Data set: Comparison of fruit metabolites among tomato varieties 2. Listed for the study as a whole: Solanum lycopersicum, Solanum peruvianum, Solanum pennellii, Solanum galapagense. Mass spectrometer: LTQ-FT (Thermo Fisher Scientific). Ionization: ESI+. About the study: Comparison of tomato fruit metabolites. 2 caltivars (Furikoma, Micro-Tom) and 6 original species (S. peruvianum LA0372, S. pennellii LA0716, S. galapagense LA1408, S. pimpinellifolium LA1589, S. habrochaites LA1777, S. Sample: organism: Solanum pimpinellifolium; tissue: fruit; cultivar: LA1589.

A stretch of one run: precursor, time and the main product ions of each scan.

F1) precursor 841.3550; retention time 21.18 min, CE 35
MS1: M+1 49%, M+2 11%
**vs (60-100%)** 791.226 809.252 823.098
**s (25-60%)** 647.157 652.266 679.222 684.219 773.167
**m (5-25%)** 464.173 522.118 608.324 626.209 629.201 634.222 666.302 755.288 787.187 805.222
**w (0-5%)** 490.215 603.223 616.376 643.153 658.153 670.075 729.423 747.135 765.214 795.302

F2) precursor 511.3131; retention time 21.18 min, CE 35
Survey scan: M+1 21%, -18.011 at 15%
**vs (60-100%)** 348.995 467.234 493.075
**s (25-60%)** 347.271 355.397 413.358 429.853 475.309 485.699
**m (5-25%)** 266.837 277.110 312.816 319.281 325.202 331.237 339.968 373.416 421.211 422.347 429.127 437.258 437.875 453.017 465.257 470.994 479.810 494.051 501.715

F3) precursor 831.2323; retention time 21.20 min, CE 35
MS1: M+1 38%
**vs (60-100%)** 251.170
**m (5-25%)** 273.178 291.175 309.178 523.081 559.025 580.741 685.175 701.843 812.791
**w (0-5%)** 233.023 234.133 297.136 315.085 339.162 354.986 357.090 363.035 381.245 397.081 399.145 430.080 505.102 667.228 713.969 771.129 787.422 816.807

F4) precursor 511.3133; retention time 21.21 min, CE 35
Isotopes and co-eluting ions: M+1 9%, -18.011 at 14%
**vs (60-100%)** 349.197 467.024
**s (25-60%)** 429.896 493.213
**m (5-25%)** 157.125 261.198 287.270 295.018 305.118 313.284 319.248 331.320 340.846 347.319 353.043 355.275 357.275 407.878 420.888 425.318 433.927 437.187 446.366 446.987 464.978 482.312 494.786 502.193

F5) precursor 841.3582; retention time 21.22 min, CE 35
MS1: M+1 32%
**vs (60-100%)** 791.270 809.225 823.206
**s (25-60%)** 652.230 679.208 684.167 773.236
**m (5-25%)** 608.261 626.262 634.234 647.302 666.174 755.295 787.239 805.297
**w (0-5%)** 464.159 522.064 611.403 629.239 643.240 670.030 729.258 747.165 749.289 763.214 765.221 781.336 795.279

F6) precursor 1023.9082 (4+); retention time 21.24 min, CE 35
**vs (60-100%)** 1005.443 1307.129
**s (25-60%)** 980.635 998.411 1001.034 1192.796
**m (5-25%)** 964.659 969.398 973.693 976.348 982.901 986.923 993.805 994.527 996.802 1008.723 1134.879 1161.715 1186.951 1201.508 1220.294 1231.258 1285.716 1292.308 1295.383 1301.044 1301.706 1340.258

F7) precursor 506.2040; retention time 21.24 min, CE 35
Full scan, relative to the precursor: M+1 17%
**vs (60-100%)** 177.088 344.131
**m (5-25%)** 145.095 321.113 339.145
**w (0-5%)** 342.161

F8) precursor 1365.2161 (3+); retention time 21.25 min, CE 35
**vs (60-100%)** 1193.007
**s (25-60%)** 1339.966
**m (5-25%)** 1125.489 1128.856 1134.521 1158.792 1161.959 1167.740 1173.160 1177.781 1180.846 1186.655 1187.398 1192.043 1291.636 1294.944 1300.989 1301.919 1307.198 1327.568 1328.257 1331.089 1334.177 1334.880 1340.872 1543.670 1690.515 1830.347

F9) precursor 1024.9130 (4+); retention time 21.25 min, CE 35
**vs (60-100%)** 1005.868 1307.787
**s (25-60%)** 981.104 994.552 998.889 1001.448 1193.432 1302.017
**m (5-25%)** 965.000 969.589 972.173 974.031 976.599 992.486 997.005 1008.969 1168.068 1181.606 1187.622 1202.040 1215.119 1221.187 1226.015 1231.708 1286.116 1295.818 1335.031 1340.894

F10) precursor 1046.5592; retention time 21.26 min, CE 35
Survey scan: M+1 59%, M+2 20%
**vs (60-100%)** 1028.472
**w (0-5%)** 410.374 914.499 1029.625

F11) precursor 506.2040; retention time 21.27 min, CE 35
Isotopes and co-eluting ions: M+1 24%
**vs (60-100%)** 177.095 344.128
**m (5-25%)** 145.013
**w (0-5%)** 261.015 321.111 339.198 342.341

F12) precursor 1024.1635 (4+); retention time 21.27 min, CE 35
**vs (60-100%)** 1005.644 1307.453
**s (25-60%)** 980.955 998.600 1001.154 1193.085 1301.505 1340.473
**m (5-25%)** 926.008 940.130 945.771 964.785 969.794 973.980 976.202 989.868 992.084 996.783 1008.625 1187.108 1195.753 1214.558 1220.242 1231.511 1255.109 1292.838 1306.624 1308.092

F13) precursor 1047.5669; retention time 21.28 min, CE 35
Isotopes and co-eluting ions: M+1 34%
**vs (60-100%)** 1029.468
**w (0-5%)** 915.612 1030.574

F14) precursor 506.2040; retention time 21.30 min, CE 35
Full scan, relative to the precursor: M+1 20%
**vs (60-100%)** 177.111 344.123
**m (5-25%)** 145.050 339.155
**w (0-5%)** 321.061 342.145 488.224

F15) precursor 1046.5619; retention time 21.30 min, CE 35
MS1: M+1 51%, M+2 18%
**vs (60-100%)** 1028.465
**w (0-5%)** 914.516 1029.572

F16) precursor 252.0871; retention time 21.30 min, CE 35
**vs (60-100%)** 206.062 233.958
**w (0-5%)** 207.149

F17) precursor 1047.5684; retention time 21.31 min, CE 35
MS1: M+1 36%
**vs (60-100%)** 1029.581
**s (25-60%)** 1028.953
**w (0-5%)** 915.547 1030.529

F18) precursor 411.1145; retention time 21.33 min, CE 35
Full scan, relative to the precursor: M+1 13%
**vs (60-100%)** 351.036 389.964 396.000
**s (25-60%)** 160.997 229.148 267.094 270.199 305.935 309.156 323.281 338.347 347.335 356.310 378.424 381.789 383.341 394.365
**m (5-25%)** 135.969 157.166 162.062 191.115 230.754 272.969 365.154 366.228 380.293 393.356 397.354

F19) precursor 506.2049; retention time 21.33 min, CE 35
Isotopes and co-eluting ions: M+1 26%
**vs (60-100%)** 177.102 344.097
**m (5-25%)** 145.011 320.953 339.144
**w (0-5%)** 161.997 371.698 380.042 424.654 425.254 456.504 474.260 488.193 496.951

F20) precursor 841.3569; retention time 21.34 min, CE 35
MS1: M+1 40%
**vs (60-100%)** 679.252 809.261
**s (25-60%)** 647.160 684.143 791.212
**m (5-25%)** 522.227 626.329 629.200 643.169 652.270 660.562 661.275 670.093 755.333 773.254 787.163 796.661 805.163 822.837 823.583
**w (0-5%)** 299.166 508.044 572.348 616.365 617.053 711.461 781.227 821.394

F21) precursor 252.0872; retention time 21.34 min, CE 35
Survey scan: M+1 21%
**vs (60-100%)** 206.038 234.003
**m (5-25%)** 207.181
**w (0-5%)** 235.145

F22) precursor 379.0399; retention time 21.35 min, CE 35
**vs (60-100%)** 310.977
**s (25-60%)** 310.003

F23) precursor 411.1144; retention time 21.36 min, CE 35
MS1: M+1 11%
**vs (60-100%)** 367.333 392.309 393.171
**s (25-60%)** 201.023 213.013 215.938 225.981 305.096 384.282 388.382 395.452 400.862 402.714
**m (5-25%)** 147.170 214.158 231.083 271.078 303.137 326.243 333.243 339.213 340.182 344.024 350.916 352.239 363.079 381.124 383.128

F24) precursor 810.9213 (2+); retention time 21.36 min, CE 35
**vs (60-100%)** 680.042 736.303 736.968
**s (25-60%)** 788.046 1164.479
**m (5-25%)** 665.827 666.599 680.846 722.685 727.728 793.207 794.057 994.467 1065.409 1066.516 1165.528 1221.529 1222.554
**w (0-5%)** 308.234 439.293 609.443 723.537 780.262 788.918 801.506 995.432 1166.582 1358.493

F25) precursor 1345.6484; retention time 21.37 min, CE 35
**vs (60-100%)** 637.521
**m (5-25%)** 798.534

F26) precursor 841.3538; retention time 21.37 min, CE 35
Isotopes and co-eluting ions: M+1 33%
**vs (60-100%)** 679.171
**s (25-60%)** 647.237 809.271 823.139
**m (5-25%)** 464.220 508.216 522.162 611.184 643.119 652.219 661.041 684.214 791.251 800.926
**w (0-5%)** 357.190 397.293 401.222 481.436 558.710 587.471 626.210 628.534 629.289 666.227 695.286 718.935 773.428 805.020

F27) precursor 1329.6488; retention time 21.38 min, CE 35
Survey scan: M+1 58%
**vs (60-100%)** 1311.457

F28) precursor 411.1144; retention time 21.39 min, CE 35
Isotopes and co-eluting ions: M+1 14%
**vs (60-100%)** 392.198 393.398
**s (25-60%)** 228.277 249.247 367.090 402.231
**m (5-25%)** 117.066 136.114 142.119 214.226 231.180 234.952 243.147 269.016 289.340 301.261 309.211 313.296 337.340 368.345 369.046 379.207 394.272 396.308
**w (0-5%)** 213.201 245.165 348.905 383.258

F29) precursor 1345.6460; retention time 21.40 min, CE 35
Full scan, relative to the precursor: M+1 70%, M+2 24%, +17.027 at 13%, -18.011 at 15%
**vs (60-100%)** 605.541

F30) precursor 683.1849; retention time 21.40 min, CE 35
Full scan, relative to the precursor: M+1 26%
**vs (60-100%)** 503.153 520.957
**m (5-25%)** 273.225 315.112 339.037 381.215 435.215 459.174 484.901 502.543 527.116 545.144 628.918 647.040 651.194 664.438 665.167
**w (0-5%)** 297.124 363.025 417.271 434.208 487.087 505.102 526.264 562.852 633.187 638.195 666.286

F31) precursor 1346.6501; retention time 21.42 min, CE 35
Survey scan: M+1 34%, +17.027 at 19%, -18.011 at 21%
**vs (60-100%)** 1135.139
**s (25-60%)** 1060.344

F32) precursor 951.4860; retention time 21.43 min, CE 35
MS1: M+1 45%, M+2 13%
**vs (60-100%)** 789.408 860.977 915.240
**s (25-60%)** 310.064 352.013 450.860 499.816 677.607 707.794 722.395 755.287 787.453 868.751 915.968 919.122 919.987 933.521
**m (5-25%)** 395.289 430.149 565.010 643.428 693.357 701.897 703.246 804.358 820.046 839.648 937.186

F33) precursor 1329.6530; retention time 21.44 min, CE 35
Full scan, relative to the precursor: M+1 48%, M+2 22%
**vs (60-100%)** 1311.709

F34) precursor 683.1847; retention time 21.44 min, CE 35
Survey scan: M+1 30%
**vs (60-100%)** 503.043 521.085
**s (25-60%)** 381.133 665.198
**m (5-25%)** 272.860 297.060 315.154 339.219 382.933 416.403 435.219 467.242 485.087 505.062 509.285 520.427 525.809 526.482 544.953 592.868 629.183 633.163 646.926 651.263 664.216 666.273
**w (0-5%)** 434.436 524.890

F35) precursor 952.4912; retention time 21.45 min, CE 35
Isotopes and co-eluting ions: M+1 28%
**vs (60-100%)** 823.162 920.302
**s (25-60%)** 645.337 790.329 791.310 845.081 934.343
**m (5-25%)** 525.346 534.784 547.346 571.387 613.522 620.293 628.433 630.576 673.083 722.317 755.428 792.422 797.175 817.309 870.735 876.472 877.400 890.211 902.359 908.284 916.123

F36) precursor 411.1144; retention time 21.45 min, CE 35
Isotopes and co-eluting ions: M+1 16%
**vs (60-100%)** 393.210
**m (5-25%)** 139.020 231.112 237.182 241.150 249.107 255.000 257.205 273.180 291.271 302.281 307.192 309.371 313.677 315.336 332.143 333.141 336.217 348.996 366.418 367.994 369.101 375.114 379.738 381.220 383.105 389.086 391.354

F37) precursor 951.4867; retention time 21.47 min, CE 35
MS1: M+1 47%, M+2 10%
**vs (60-100%)** 788.795 866.899
**s (25-60%)** 633.716 688.193 750.064 819.758 822.119 835.322 836.390 868.880 901.332 907.212 910.568 935.238
**m (5-25%)** 309.193 403.239 617.921 621.122 627.272 642.664 698.916 717.252 789.431 810.732 883.913 902.319 919.162 933.139

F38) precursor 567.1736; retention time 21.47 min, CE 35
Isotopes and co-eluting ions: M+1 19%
**vs (60-100%)** 405.155 434.938
**s (25-60%)** 417.082 459.115 548.943
**m (5-25%)** 195.056 273.182 297.242 315.166 339.133 369.134 387.136 399.049 447.027 506.440 513.032 531.099
**w (0-5%)** 285.228 351.071 381.093 411.097 425.248 429.154 440.975 453.286 476.867 485.460 495.180

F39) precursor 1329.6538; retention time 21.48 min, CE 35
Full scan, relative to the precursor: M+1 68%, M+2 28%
**vs (60-100%)** 707.477 1167.959

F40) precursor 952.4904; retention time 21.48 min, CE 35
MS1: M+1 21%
**vs (60-100%)** 790.289 823.075 920.355 934.382
**s (25-60%)** 628.451 647.189 684.397 771.981 791.478 845.305 916.406
**m (5-25%)** 361.239 373.363 492.430 612.858 616.082 645.196 677.161 692.104 705.416 720.420 773.026 787.154 797.144 817.087 871.841 877.317 901.969

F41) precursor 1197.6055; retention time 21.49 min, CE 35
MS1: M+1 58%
**vs (60-100%)** 1165.358
**s (25-60%)** 616.365
**m (5-25%)** 525.464 559.407 578.590 608.358 711.188 744.137 761.377 836.587 873.523 1035.816 1065.600 1163.547 1179.496
**w (0-5%)** 1017.358 1035.084

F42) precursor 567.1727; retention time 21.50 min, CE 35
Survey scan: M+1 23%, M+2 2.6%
**vs (60-100%)** 405.026 435.003
**s (25-60%)** 273.226 315.141 417.089 459.069 549.154
**m (5-25%)** 195.123 339.148 369.091 387.133 447.011 506.763 513.104 530.980 548.457
**w (0-5%)** 285.152 297.247 381.150 393.311 399.192 411.216 425.407 429.125 476.980 484.876 495.067 506.116

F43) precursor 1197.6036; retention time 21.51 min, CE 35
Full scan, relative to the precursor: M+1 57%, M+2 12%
**vs (60-100%)** 1035.433
**s (25-60%)** 524.618 854.610 873.032 1178.357
**m (5-25%)** 414.193 693.775 898.105 945.045 1011.820 1033.742 1064.635 1179.920

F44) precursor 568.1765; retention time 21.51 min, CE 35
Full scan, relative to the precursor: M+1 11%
**vs (60-100%)** 507.211
**s (25-60%)** 405.963 426.477 435.913 549.984
**m (5-25%)** 273.190 274.094 316.035 350.307 354.337 393.372 394.160 405.304 417.058 418.118 424.410 430.245 435.035 459.982 463.263 506.137 514.146 523.091 531.883 541.144 544.885 554.747 556.371

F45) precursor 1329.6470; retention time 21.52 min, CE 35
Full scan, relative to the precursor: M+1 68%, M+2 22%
**vs (60-100%)** 560.672

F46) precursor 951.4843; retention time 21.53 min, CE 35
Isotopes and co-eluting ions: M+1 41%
**vs (60-100%)** 702.545 789.326 820.521 907.216
**s (25-60%)** 320.973 546.315 605.580 609.456 685.470 703.455 769.319 819.288 830.397 915.361 933.245
**m (5-25%)** 300.846 369.064 459.204 485.004 498.784 563.262 568.368 771.017 852.473 856.532 865.153 875.120 919.224

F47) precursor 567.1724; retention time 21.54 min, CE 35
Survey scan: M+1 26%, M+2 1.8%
**vs (60-100%)** 405.019 434.891
**s (25-60%)** 273.133 315.122 417.152 506.291 549.229
**m (5-25%)** 297.117 369.009 381.007 387.022 399.113 429.161 447.086 459.079 512.972 531.161 548.435
**w (0-5%)** 195.238 339.188 386.163 410.829 425.232 477.085 484.673 486.189 530.501 533.736

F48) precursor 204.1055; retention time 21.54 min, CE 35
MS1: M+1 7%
**vs (60-100%)** 187.108
**m (5-25%)** 158.146
**w (0-5%)** 100.190

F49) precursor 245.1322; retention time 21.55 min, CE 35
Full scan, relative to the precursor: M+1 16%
**vs (60-100%)** 169.982 199.166 216.091 227.107
**s (25-60%)** 201.177 203.171 217.173
**m (5-25%)** 119.160 142.114 146.026 148.195 157.102 159.170 187.903 190.163 191.099 202.200 204.133 209.042 218.249 224.085 228.106
**w (0-5%)** 112.925 173.137 175.109 189.165 230.052 236.124

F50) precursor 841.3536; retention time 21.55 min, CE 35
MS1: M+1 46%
**vs (60-100%)** 679.141
**s (25-60%)** 647.256 809.290
**m (5-25%)** 490.109 522.257 629.202 661.208 773.243
**w (0-5%)** 298.976 401.187 464.242 504.281 508.077 585.069 603.197 611.242 626.266 643.241 652.250 684.311 791.208 823.219

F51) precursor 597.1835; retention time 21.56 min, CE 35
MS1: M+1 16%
**vs (60-100%)** 273.070 417.087
**s (25-60%)** 315.167 435.087 578.920
**m (5-25%)** 195.150 297.085 339.168 369.074 380.996 399.110 434.461 553.321
**w (0-5%)** 219.173 285.235 330.769 348.271 363.197 449.194 458.984 507.050 543.059 560.494 561.296
